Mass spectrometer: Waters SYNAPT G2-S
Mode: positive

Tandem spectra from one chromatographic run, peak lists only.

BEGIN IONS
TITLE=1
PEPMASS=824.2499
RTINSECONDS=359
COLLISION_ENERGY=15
813.6768 100
812.2458 100
783.3326 97
811.3392 92
774.9603 91
814.2512 91
769.9774 77
136.0756 77
120.0798 72
776.9960 70
824.2556 70
768.5691 68
783.3491 68
811.5358 67
819.8012 65
749.5397 59
813.8129 59
822.1092 54
805.5453 53
129.1029 52
821.9546 49
813.3907 49
804.9474 49
813.5330 49
822.0974 48
813.3762 47
774.5227 45
783.3834 42
END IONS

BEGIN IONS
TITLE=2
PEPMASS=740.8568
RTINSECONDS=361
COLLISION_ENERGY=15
738.8576 100
725.3041 89
439.8992 82
86.0973 76
384.3859 66
669.8223 61
639.8829 60
470.2724 59
598.2882 58
110.0721 57
584.6384 55
678.3005 55
701.6895 54
181.0567 52
191.0642 51
734.8410 49
737.8182 48
230.1505 46
252.1061 45
129.1015 44
714.3343 43
189.0719 42
249.1015 42
625.8823 42
737.3761 42
461.3383 41
594.3081 41
387.1606 40
END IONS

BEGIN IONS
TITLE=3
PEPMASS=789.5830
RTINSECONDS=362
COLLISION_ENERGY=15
86.0959 100
762.1718 89
552.5226 67
742.1404 67
305.1635 61
596.3104 60
642.5609 60
727.3845 59
355.1701 56
742.4705 54
263.1569 53
426.6906 53
694.6119 52
110.0718 47
347.6978 47
716.5941 47
136.0748 44
695.3541 44
295.1275 43
590.2073 43
353.1690 41
731.3582 41
751.0720 41
405.1900 40
710.0698 40
300.1492 39
669.9850 39
778.3732 37
END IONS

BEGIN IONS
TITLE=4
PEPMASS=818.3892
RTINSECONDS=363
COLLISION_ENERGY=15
814.7332 100
815.7436 84
159.0901 73
638.3145 73
770.6705 70
813.4105 69
775.1086 67
816.6119 66
360.1644 64
794.4238 62
729.3204 59
780.0067 58
120.0797 56
798.3629 55
70.0655 52
136.0783 52
711.2967 52
259.1040 51
441.2111 47
674.3378 47
779.7665 47
625.6785 46
72.0804 46
755.6794 45
771.1155 45
718.3556 44
754.7925 43
753.8500 43
END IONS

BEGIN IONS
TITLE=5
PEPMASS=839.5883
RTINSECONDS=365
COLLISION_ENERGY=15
834.4080 100
763.3901 67
769.0294 66
813.3903 66
322.3082 61
86.0964 61
793.2050 59
743.0084 55
814.3942 55
733.9855 52
484.1661 46
120.0801 44
347.2244 44
385.3311 41
398.1677 41
794.8506 41
659.8154 40
726.7706 40
159.0932 39
119.0497 39
754.9575 39
601.6833 37
629.9832 36
791.4524 36
801.6605 36
832.9059 36
839.5828 36
610.3779 35
END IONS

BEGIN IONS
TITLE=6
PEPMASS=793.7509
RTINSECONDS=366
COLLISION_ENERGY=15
793.7488 100
791.8551 41
792.1868 34
693.2197 32
792.0686 23
789.8530 19
692.8952 18
86.0965 17
791.5138 15
740.1116 14
777.3981 14
792.1137 14
789.5295 13
784.9920 13
790.4344 13
690.8820 13
789.2401 12
774.3827 12
791.7556 11
750.0735 11
129.0668 10
791.3275 10
791.7405 10
791.9316 10
129.1016 9
791.6439 9
747.8612 9
786.1815 9
END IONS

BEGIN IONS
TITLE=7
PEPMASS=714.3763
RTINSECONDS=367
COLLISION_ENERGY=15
129.1015 100
110.0719 99
693.2057 92
669.2308 84
646.5491 80
676.3453 80
84.0808 80
195.0873 73
667.0200 71
649.8625 69
187.1445 69
615.1910 66
674.0407 66
692.7200 66
591.6153 64
701.4525 64
693.0392 63
84.0439 58
690.7030 58
699.3214 58
557.8209 56
711.3805 55
528.6143 55
690.8748 52
501.7949 49
594.6110 49
679.8274 49
686.3630 49
END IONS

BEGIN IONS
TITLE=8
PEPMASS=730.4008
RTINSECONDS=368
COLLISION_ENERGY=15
730.4106 100
690.6821 67
477.5565 59
546.5490 58
708.6221 56
715.7943 55
355.7536 54
120.0849 49
474.3237 47
646.3409 47
86.0965 45
284.0811 43
715.6199 43
696.5244 42
536.6792 42
632.8043 40
659.8143 39
727.6741 39
556.2625 36
114.0562 35
152.0838 35
535.8192 35
593.8234 35
583.0776 34
723.2043 34
728.3857 34
450.6988 34
655.0963 34
END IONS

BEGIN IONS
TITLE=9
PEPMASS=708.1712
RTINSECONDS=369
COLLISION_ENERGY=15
690.5361 100
678.3526 79
679.1343 76
650.8394 75
683.9228 71
685.3389 66
565.9241 64
484.2853 61
585.5718 56
617.5623 55
353.1567 54
675.6488 54
691.7631 54
630.7742 53
412.1891 52
129.1025 50
194.1330 50
110.0733 48
616.0025 48
110.0690 46
686.4695 45
704.3567 44
234.1164 43
266.1185 43
577.6351 43
86.0953 43
489.2819 42
646.6177 42
END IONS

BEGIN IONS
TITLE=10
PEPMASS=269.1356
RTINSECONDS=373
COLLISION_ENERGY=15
269.1336 100
241.0994 4
244.2425 4
247.0007 4
173.7851 3
230.9539 3
109.0083 3
224.0872 3
132.9052 2
157.8919 2
END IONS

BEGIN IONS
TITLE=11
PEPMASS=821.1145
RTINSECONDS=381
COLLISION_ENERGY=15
110.0715 100
120.0817 88
129.1017 83
807.6453 65
226.1178 64
84.0801 56
817.2042 52
70.0657 51
785.4011 43
735.9676 43
819.4721 42
737.7110 41
732.3729 41
159.0922 41
792.6851 40
655.3393 40
801.6906 38
86.0959 38
745.9800 37
136.0770 36
763.3989 36
688.6011 36
784.7462 36
745.2057 35
806.7335 33
648.7657 32
738.5845 32
809.4583 32
END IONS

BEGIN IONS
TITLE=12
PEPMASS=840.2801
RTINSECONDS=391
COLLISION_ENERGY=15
110.0720 100
120.0803 88
816.4799 70
805.0989 67
129.1027 57
136.0764 53
72.0823 49
686.1802 49
813.0433 47
771.0436 45
784.7264 44
671.3650 43
759.1360 42
774.1015 42
86.0959 41
762.3834 40
686.3429 39
817.2859 39
581.2896 38
814.5649 38
834.2628 38
835.0773 38
766.1171 37
837.1064 35
84.0789 34
748.6208 34
748.8114 34
770.8962 34
END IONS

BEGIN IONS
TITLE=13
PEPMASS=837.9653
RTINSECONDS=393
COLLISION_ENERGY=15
836.4384 100
133.1320 98
804.1448 91
744.6053 90
803.9468 83
761.1030 82
129.1024 81
825.0657 73
834.7585 72
812.4018 67
818.9312 66
786.4982 65
823.8793 62
764.6962 61
185.1294 56
812.5932 51
748.6172 51
110.0708 50
72.0805 48
569.8043 48
693.3890 47
804.6027 44
86.0973 42
795.9779 40
348.9594 40
623.8559 40
616.3474 39
624.0110 38
END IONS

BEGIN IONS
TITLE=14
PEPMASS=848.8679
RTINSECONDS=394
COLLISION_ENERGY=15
848.8788 100
736.7075 95
836.3321 71
120.0790 71
843.4160 62
843.1557 62
799.5086 60
803.8140 50
827.6084 49
110.0721 48
809.9693 47
699.3596 46
135.0393 43
155.0811 41
724.8764 40
818.6429 40
827.7244 39
129.1015 37
84.0806 36
834.1534 35
836.8923 34
822.5802 33
836.9161 33
835.0611 33
485.5910 33
841.8362 33
706.5098 32
845.3775 32
END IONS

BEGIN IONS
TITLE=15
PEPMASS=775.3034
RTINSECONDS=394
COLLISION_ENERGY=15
764.7095 100
110.0705 87
303.9811 85
438.3057 83
84.0818 82
661.4979 75
173.0972 75
699.0958 73
745.7264 73
633.8314 64
438.7198 60
84.0440 57
699.9830 52
651.7374 50
683.3842 50
86.0962 50
503.2903 46
773.2287 45
233.0956 45
673.3033 43
715.6955 43
402.7136 42
681.5344 41
358.1754 40
559.2914 40
593.9725 40
392.8698 40
714.6628 40
END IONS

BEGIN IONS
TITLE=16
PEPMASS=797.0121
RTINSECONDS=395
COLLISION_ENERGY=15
110.0713 100
794.7072 85
184.0461 83
86.0968 75
788.0312 74
129.1028 73
269.7483 71
705.7980 62
790.0755 60
575.3269 53
758.6463 51
704.2372 51
749.3904 49
457.2589 47
765.3920 43
794.0798 43
722.8920 42
749.1489 41
604.8318 38
136.0749 34
756.1586 34
576.5777 34
516.2862 32
654.8588 32
654.2352 31
465.2256 31
617.3314 31
638.3227 31
END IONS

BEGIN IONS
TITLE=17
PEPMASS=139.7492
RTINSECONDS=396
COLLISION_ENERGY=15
83.9924 100
63.9643 86
54.8952 81
76.0649 77
84.0471 69
83.9603 65
70.0675 63
83.8726 62
57.9286 60
117.0386 59
83.9882 58
83.9152 56
84.0032 50
104.1049 50
83.9817 48
84.0250 48
86.8675 47
84.0407 44
83.9372 42
83.9312 40
83.9465 39
99.9978 37
83.9970 36
83.9083 35
100.8818 35
50.9999 34
87.0786 33
88.0279 33
END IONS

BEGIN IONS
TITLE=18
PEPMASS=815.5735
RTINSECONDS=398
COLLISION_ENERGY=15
120.0807 100
490.0109 71
762.1028 71
562.2774 69
728.1852 67
775.4167 57
225.8846 56
84.0461 53
591.9716 52
669.8145 50
102.0560 47
811.2935 47
789.2034 46
545.3007 46
176.1210 43
72.0813 41
547.0228 41
86.0992 41
354.8959 40
635.7844 39
524.2427 38
599.8461 38
606.2987 38
732.0610 38
213.0916 37
546.3395 33
110.0711 32
324.0863 32
END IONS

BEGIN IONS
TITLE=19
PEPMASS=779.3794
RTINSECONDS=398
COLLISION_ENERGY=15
747.8138 100
712.8273 95
776.7767 83
84.0797 75
240.1322 64
648.0109 60
760.6238 55
109.0098 51
622.3499 51
715.9281 51
760.4160 51
687.8392 48
526.2495 47
540.2239 45
110.0716 44
617.3052 42
354.3926 40
644.5676 39
570.5649 38
136.0775 36
511.2478 36
755.2074 36
555.8279 35
711.5352 35
343.1314 35
672.0221 33
735.6082 33
696.2335 33
END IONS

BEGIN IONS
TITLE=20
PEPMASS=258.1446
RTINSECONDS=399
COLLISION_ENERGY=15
121.0998 100
243.7392 65
185.0902 55
83.8794 53
83.0842 52
255.1544 44
160.0731 42
128.0628 37
141.0664 37
142.0783 34
139.8660 32
217.8997 32
136.9204 31
243.0856 31
131.0348 27
78.1111 24
174.8648 24
136.9291 23
END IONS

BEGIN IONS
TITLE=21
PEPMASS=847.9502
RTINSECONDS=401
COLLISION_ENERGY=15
827.5977 100
823.9575 96
838.3137 67
841.6321 66
84.0452 61
773.5637 58
128.0509 56
823.4333 54
835.7530 50
113.8790 49
129.1021 49
832.1050 49
122.1492 48
756.6579 47
184.8830 47
76.9807 47
842.8472 47
828.2432 46
833.6396 46
843.3775 46
107.1127 44
725.4191 44
803.9293 43
128.8365 42
84.0810 42
826.0560 41
110.0701 40
75.0132 40
END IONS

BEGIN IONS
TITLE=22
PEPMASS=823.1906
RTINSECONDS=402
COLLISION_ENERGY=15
790.8371 100
816.5981 94
84.0810 81
159.0921 56
821.4919 52
801.7656 52
804.6030 51
70.0649 49
84.0449 48
110.0707 47
86.0970 47
818.8757 46
709.7395 46
810.2270 45
814.8641 43
789.6749 42
820.8333 42
129.1023 41
816.8153 39
810.1785 38
811.3805 37
780.8812 36
815.9933 36
786.2772 35
812.1151 35
317.8144 34
689.9613 34
821.6033 34
END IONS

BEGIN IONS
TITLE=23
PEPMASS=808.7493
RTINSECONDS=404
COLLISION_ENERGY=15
784.6427 100
212.7644 59
288.9689 50
619.5165 40
756.5554 36
621.7456 36
758.0692 33
607.1584 32
794.9852 31
633.0534 30
110.0707 28
734.7938 27
598.7988 25
798.5690 25
187.1472 24
588.5633 23
777.3752 23
773.9789 21
669.5651 21
793.6589 20
623.8419 20
84.0451 19
459.7249 19
693.9026 19
796.8190 19
734.3232 18
740.0877 18
285.1549 17
END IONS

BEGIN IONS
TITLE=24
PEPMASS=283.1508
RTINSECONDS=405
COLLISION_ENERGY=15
79.9014 100
95.9153 97
88.0948 92
61.9445 91
161.1865 84
265.1467 82
153.0995 79
86.9456 71
78.0209 71
107.0112 69
101.9049 67
184.0381 66
59.0311 65
75.0575 65
77.0181 63
103.0170 59
60.9179 59
79.0776 57
283.1497 53
77.0121 53
79.0142 52
136.8431 52
108.9322 49
205.0358 49
192.1527 47
118.1314 47
110.9649 46
73.9817 45
END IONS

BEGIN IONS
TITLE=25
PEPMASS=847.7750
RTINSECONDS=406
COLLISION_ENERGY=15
129.1020 100
836.6693 95
844.4696 84
815.6584 83
839.6110 81
84.0814 79
825.8985 78
834.2984 74
841.3287 71
833.3853 70
837.8013 69
844.6351 66
795.7213 65
823.5453 61
822.9586 59
802.5645 57
838.0168 56
792.5153 56
820.2830 54
838.9847 53
829.8432 52
834.8810 52
799.7620 51
766.1169 51
802.3970 51
773.2681 50
826.8742 50
110.0706 50
END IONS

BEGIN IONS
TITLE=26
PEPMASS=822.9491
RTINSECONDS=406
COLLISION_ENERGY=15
803.1773 100
800.5005 96
812.6109 88
796.9330 85
809.9525 77
804.3109 77
809.3731 73
760.2844 66
773.1806 58
812.4592 56
745.4661 54
638.5630 53
84.0442 52
796.1873 49
815.5723 48
810.3187 47
762.6483 47
817.6526 46
801.5324 45
129.1031 45
793.5273 45
818.4503 44
820.6622 42
408.3092 42
794.5167 40
750.6413 39
735.8217 38
120.0804 38
END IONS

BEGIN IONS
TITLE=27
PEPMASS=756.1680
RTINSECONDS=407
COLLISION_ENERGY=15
634.3288 100
724.5715 92
744.1456 85
744.3812 82
410.9092 74
681.3133 72
697.9016 68
136.0753 62
187.1415 61
626.6509 61
658.5494 56
697.9806 55
159.0929 52
712.7057 52
737.3942 51
180.1140 50
376.1961 50
639.3638 50
667.3619 46
719.0220 46
86.0967 45
129.1033 45
226.0796 44
108.0466 43
216.1008 43
432.2307 43
134.0455 41
201.1246 41
END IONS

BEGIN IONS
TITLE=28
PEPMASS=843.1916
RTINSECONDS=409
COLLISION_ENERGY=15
825.1413 100
753.9579 78
824.1380 75
682.8632 69
821.7030 59
828.1439 57
772.5851 53
829.6519 52
59.0385 51
770.4425 51
839.5961 50
796.9368 50
712.5242 49
822.0821 48
141.0053 48
835.3678 46
789.6024 46
830.1802 46
737.7053 45
72.0850 43
833.3914 43
795.5689 42
708.0967 41
129.1037 39
817.0806 39
841.4305 38
813.4984 38
781.9136 38
END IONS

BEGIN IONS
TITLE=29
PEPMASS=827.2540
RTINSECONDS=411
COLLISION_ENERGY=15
753.7148 100
662.7964 93
110.0706 81
775.9995 81
712.6862 80
656.9818 76
648.2535 73
788.4934 68
86.0967 65
763.8745 59
820.1159 56
706.1899 56
820.2803 56
84.0798 55
691.5061 55
630.3003 54
671.6769 51
806.9297 51
822.7042 51
749.8467 50
72.0814 49
507.2624 49
129.1002 49
769.4114 49
736.3832 48
741.7061 46
504.2937 45
769.1114 45
END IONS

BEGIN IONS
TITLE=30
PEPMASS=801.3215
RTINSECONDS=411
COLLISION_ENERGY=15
621.4811 100
129.1022 92
86.0958 87
676.6000 76
586.3251 69
658.7216 56
315.1825 54
199.1052 51
675.0989 51
730.8949 47
420.0308 46
740.8373 46
779.3981 46
729.0624 45
87.0545 44
559.1124 44
672.3672 44
516.2756 41
533.8330 39
640.3596 39
711.3429 39
647.0355 39
787.5795 39
212.1373 38
658.3231 38
447.2344 37
559.2812 37
375.1456 36
END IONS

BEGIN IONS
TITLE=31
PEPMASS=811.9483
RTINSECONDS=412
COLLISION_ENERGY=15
120.0812 100
681.0872 69
758.7159 68
632.9626 64
695.0142 60
718.3969 58
84.0806 58
595.1182 52
84.0442 52
671.6315 50
791.3968 49
468.7215 46
632.8309 46
183.1482 43
493.2974 42
183.1130 42
695.6367 41
753.7714 40
740.0939 39
791.8949 39
74.0609 39
779.1379 39
792.3994 39
808.3640 39
244.0899 38
618.3163 38
200.0979 37
743.0301 37
END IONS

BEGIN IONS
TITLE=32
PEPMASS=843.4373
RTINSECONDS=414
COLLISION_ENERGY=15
816.2542 100
827.3849 81
831.9161 78
832.4142 73
151.0737 70
840.9899 70
759.8923 69
803.0447 64
744.6076 63
840.3191 62
248.7552 61
832.5704 56
800.9609 54
106.1388 53
58.9156 51
212.1833 51
835.8016 46
807.8090 45
711.7656 44
674.2214 43
626.6787 43
797.1022 42
762.4195 42
124.8305 40
69.9308 40
113.8800 40
148.0482 38
795.3368 37
END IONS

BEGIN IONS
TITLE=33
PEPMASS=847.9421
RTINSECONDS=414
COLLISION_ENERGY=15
832.3447 100
840.4321 64
834.7563 59
799.5372 44
739.7728 37
843.6191 32
830.5757 31
810.7323 28
825.0905 26
812.4393 25
794.5905 24
770.9583 24
846.4080 21
699.8974 19
838.6544 19
86.0962 19
361.9326 19
717.4770 19
824.9846 19
832.3811 19
720.2065 19
776.8862 18
739.3232 18
789.6829 18
803.0161 17
772.8102 17
761.6441 16
586.8018 16
END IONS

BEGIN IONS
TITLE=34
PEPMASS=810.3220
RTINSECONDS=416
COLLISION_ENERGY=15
803.9833 100
120.0820 84
156.1890 63
806.7451 61
700.8748 59
790.5793 55
744.4056 51
770.7009 50
525.9506 44
377.7025 42
332.1543 41
761.0889 41
775.2572 41
768.7742 40
717.8458 39
657.3876 39
789.9095 37
736.0406 37
522.2549 36
631.2830 36
91.0561 36
497.2762 36
688.5448 35
802.9421 35
733.3861 35
86.0965 34
497.3026 34
748.4503 33
END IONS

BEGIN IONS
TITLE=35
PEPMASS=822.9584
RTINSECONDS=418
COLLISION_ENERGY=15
245.7717 100
736.8279 63
813.7067 41
792.5851 31
759.7913 25
700.7043 22
372.0408 21
157.0271 20
795.9026 20
672.3314 19
659.6421 17
400.9694 16
779.6375 16
811.3079 16
110.0699 15
552.7654 15
714.7646 14
293.1360 14
714.3507 14
808.9207 14
704.8495 13
129.1040 13
731.8535 13
807.6372 13
591.5887 12
226.1188 12
713.6925 12
431.1642 12
END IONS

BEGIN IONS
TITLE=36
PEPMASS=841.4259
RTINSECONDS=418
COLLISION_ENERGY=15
825.9885 100
815.5945 57
770.6602 56
671.5807 51
787.7490 48
667.5895 46
833.6548 44
171.0747 43
619.3079 43
767.0178 38
758.5319 34
527.4461 33
702.5020 32
129.1016 32
655.6648 29
769.7290 28
811.4394 27
110.0632 26
431.0527 25
217.0764 25
442.7344 25
249.1513 24
624.8087 24
526.1946 24
578.4739 24
84.0427 23
810.9056 23
479.2059 23
END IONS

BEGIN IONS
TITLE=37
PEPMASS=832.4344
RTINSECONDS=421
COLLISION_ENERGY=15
707.2549 100
185.0636 97
477.9393 95
169.1375 92
110.0734 85
153.0872 84
376.2372 80
778.0932 78
543.2456 70
182.1038 67
570.3018 65
213.1244 62
464.7353 62
743.8412 62
159.0889 57
252.1045 54
194.9678 49
722.8993 49
610.2720 48
690.3434 48
710.3883 48
129.1001 46
236.1670 46
316.0205 44
383.1632 44
136.1362 42
601.2994 42
183.1124 42
END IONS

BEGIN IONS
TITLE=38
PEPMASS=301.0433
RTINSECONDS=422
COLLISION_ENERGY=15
71.0445 100
78.9296 89
76.0237 88
74.0391 82
176.0481 80
301.0398 80
81.9110 73
203.8469 72
61.0412 70
120.0559 69
60.9517 68
71.9719 63
157.2009 61
78.0950 59
114.8820 55
83.9313 55
112.9722 53
71.0530 52
301.0468 51
84.9309 50
115.8492 49
78.8811 48
80.0143 48
70.0872 47
166.0726 47
84.1197 46
64.0747 45
73.9148 44
END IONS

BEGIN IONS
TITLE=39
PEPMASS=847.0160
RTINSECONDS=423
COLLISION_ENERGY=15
774.4833 100
129.1031 98
811.4095 79
841.8354 64
837.8323 58
841.6630 53
812.3088 52
776.3445 48
847.0227 45
608.9159 42
838.0187 42
834.7366 37
807.1345 35
845.0101 34
791.0876 34
279.1066 33
773.8024 32
809.7132 32
110.0717 30
843.9558 30
842.0013 30
839.7134 29
828.0639 29
831.3025 28
84.0828 28
469.2021 27
838.9219 27
747.3623 25
END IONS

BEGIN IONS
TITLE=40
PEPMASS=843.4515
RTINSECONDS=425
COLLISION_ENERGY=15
334.3049 100
753.6103 80
836.3101 78
841.9317 66
624.0283 65
464.4987 62
710.7247 58
808.1005 56
758.6346 50
820.3078 44
342.2073 42
821.8300 42
736.9175 40
196.1493 39
414.7183 39
764.8668 39
709.3632 38
798.7502 38
535.8163 36
811.6573 35
261.2073 34
729.3715 34
776.3154 34
781.3948 34
799.8168 34
660.3544 31
311.2045 30
778.3416 30
END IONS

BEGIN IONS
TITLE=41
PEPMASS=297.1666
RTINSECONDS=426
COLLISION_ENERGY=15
297.1663 100
82.9768 7
131.9962 7
71.0121 6
65.0242 5
56.9654 5
69.9528 5
223.1199 5
101.9867 4
82.9225 4
51.0092 4
81.9833 4
90.8661 4
56.0639 4
73.0623 3
57.9598 3
187.0819 3
129.0692 3
70.9674 3
76.9824 3
122.8853 3
52.0290 3
72.8796 3
197.9233 3
71.0460 3
70.0546 3
291.2314 3
97.9738 3
END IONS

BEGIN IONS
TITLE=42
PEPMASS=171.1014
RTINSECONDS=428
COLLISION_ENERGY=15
112.9969 100
92.0527 41
92.0491 35
115.0526 33
159.1040 27
128.0588 26
156.0931 25
113.9641 25
168.7883 21
146.0739 20
143.0750 17
132.0542 16
132.0711 15
157.0387 11
END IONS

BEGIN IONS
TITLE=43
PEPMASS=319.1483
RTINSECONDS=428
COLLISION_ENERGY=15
249.8670 100
319.1502 71
56.9656 70
237.0788 59
156.8941 53
215.8684 47
273.8943 47
174.0821 45
82.0656 44
251.8114 41
259.0521 39
304.0416 39
227.0639 38
209.8913 36
250.9762 36
86.9608 35
209.0849 33
131.0831 32
203.0833 32
152.0624 30
224.1180 29
263.2458 29
140.8723 26
184.8934 24
278.8059 24
206.1579 21
232.8260 21
235.1059 21
END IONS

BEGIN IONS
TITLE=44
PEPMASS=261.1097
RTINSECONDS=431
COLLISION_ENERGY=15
66.9974 100
71.0631 46
81.0806 42
117.8880 40
97.9044 38
116.0567 37
72.9452 36
189.7819 33
71.1054 32
163.1832 31
111.9178 31
113.1073 31
70.9164 29
135.1486 27
190.8273 27
193.8607 27
97.0165 27
198.8619 27
109.9788 25
64.9257 24
71.9298 24
71.0903 23
188.1490 23
197.9336 23
221.2565 22
51.9362 22
72.9953 22
76.0887 22
END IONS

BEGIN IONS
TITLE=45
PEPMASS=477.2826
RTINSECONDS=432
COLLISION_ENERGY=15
477.2838 100
468.3737 23
249.7369 19
474.0832 17
104.9787 13
152.0738 6
286.3552 6
304.2953 6
469.1986 6
332.0912 6
354.2832 5
110.9763 5
370.8374 5
461.2097 5
280.3096 5
436.0759 5
222.9959 4
328.3694 4
436.1969 4
306.1842 4
322.9858 4
169.0941 4
461.1700 4
370.9996 4
343.0882 3
268.9784 3
389.0451 3
309.0659 3
END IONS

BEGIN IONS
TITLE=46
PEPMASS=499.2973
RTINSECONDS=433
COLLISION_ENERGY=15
499.2954 100
343.6930 53
431.7940 22
295.0173 15
312.1010 12
398.0168 11
419.2224 11
279.0596 10
466.2776 9
214.0877 9
327.7407 9
456.7425 8
397.1277 7
406.9809 7
121.1047 7
290.9345 7
220.1327 7
251.1579 7
475.1280 7
190.9944 7
89.0623 6
310.9013 6
316.0813 6
119.0864 5
316.9912 5
271.1177 5
278.9048 5
339.0047 5
END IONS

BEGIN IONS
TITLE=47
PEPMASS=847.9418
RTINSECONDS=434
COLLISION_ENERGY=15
55.9432 100
807.8551 76
784.7343 60
75.0274 52
845.8400 51
56.9031 50
241.1342 50
797.6219 49
55.0426 49
815.2623 49
57.8976 46
766.3832 46
759.5621 44
106.8505 41
514.8270 40
83.9446 39
132.9472 38
134.9911 36
763.2162 34
81.0012 33
794.0556 33
72.0331 33
823.3217 33
276.2227 32
695.8723 32
784.0130 32
53.9694 31
73.0951 31
END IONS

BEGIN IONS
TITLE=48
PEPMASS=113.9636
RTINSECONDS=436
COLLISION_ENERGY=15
75.4171 100
80.7942 61
97.1867 41
106.9488 39
87.5592 34
61.3256 27
68.7119 27
97.0836 27
END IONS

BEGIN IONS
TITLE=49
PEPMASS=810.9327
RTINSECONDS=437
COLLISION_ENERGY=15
785.2088 100
715.5084 98
264.8524 89
798.4297 87
755.2023 84
511.2422 76
578.3112 68
439.7138 67
640.6140 60
807.4244 60
425.2430 58
88.0382 56
136.0765 56
110.0712 54
596.9041 53
705.3184 53
592.8178 51
728.6048 51
491.2198 48
233.0946 48
86.0975 47
120.0807 47
110.0763 46
680.6792 46
536.2811 45
715.6955 42
399.2104 41
749.3358 40
END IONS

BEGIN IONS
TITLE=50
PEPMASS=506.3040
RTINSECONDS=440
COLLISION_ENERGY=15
506.3044 100
455.3685 4
239.0981 2
477.3324 2
426.0479 2
359.8276 2
112.0489 2
419.8206 2
355.2299 1
219.0932 1
408.1651 1
434.6846 1
486.0525 1
130.0650 1
301.1678 1
469.9122 1
87.0627 1
277.9836 1
468.3879 1
358.2689 1
407.6781 1
377.2145 1
477.8319 1
405.2428 1
390.8508 1
475.3148 1
411.3097 1
366.6799 1
END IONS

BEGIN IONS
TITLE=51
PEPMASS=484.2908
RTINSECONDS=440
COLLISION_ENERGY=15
484.2910 100
467.9864 4
103.0416 3
465.2888 3
86.0596 3
436.8797 2
461.7466 2
84.0888 2
237.1660 2
363.7935 2
83.0876 2
156.0701 2
321.1699 2
361.1198 2
403.3058 2
446.3010 2
183.1478 2
349.7930 2
446.9423 2
124.8760 2
137.0499 2
385.1081 2
405.1689 2
307.1526 1
235.1690 1
457.6812 1
466.2454 1
139.0357 1
END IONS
